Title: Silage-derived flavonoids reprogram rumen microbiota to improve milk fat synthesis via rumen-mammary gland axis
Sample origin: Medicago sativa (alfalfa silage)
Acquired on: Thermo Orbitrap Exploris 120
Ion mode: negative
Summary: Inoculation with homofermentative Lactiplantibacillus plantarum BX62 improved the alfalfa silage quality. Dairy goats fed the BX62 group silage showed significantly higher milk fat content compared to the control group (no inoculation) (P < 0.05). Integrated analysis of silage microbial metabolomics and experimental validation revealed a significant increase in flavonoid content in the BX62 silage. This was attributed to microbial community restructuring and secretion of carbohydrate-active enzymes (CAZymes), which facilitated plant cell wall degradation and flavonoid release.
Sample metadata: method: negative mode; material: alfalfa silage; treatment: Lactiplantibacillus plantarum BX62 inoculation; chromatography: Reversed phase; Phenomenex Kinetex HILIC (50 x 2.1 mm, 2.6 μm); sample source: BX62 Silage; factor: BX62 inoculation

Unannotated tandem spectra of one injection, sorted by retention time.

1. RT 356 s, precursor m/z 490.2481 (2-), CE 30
Strong (over 15%): 921.4826 794.4361 793.4343 470.2484 469.7439 469.2422
Weak (up to 15%): 923.4915 922.4803 795.4471 631.3756 396.2144 277.2171 113.0239

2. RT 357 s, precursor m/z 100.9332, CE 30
Strong (over 15%): 100.9332
Weak (up to 15%): 73.0292

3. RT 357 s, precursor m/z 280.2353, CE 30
Strong (over 15%): 280.2351
Weak (up to 15%): 199.1694 116.9721 78.9589 59.0137

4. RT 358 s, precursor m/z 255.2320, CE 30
Strong (over 15%): 255.2318
Weak (up to 15%): 255.3025 255.1604

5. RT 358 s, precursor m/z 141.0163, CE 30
Strong (over 15%): 59.0136

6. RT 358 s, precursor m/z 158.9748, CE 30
Strong (over 15%): 100.9333
Weak (up to 15%): 101.9334

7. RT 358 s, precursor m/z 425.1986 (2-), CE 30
Strong (over 15%): 440.3232 439.3196 425.1982 113.0241
Weak (up to 15%): 657.3620 437.3041 367.0864 157.0137 155.0346 115.0032 89.0242

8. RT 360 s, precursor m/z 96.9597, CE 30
Strong (over 15%): 96.9598
Weak (up to 15%): 78.9588 69.0344
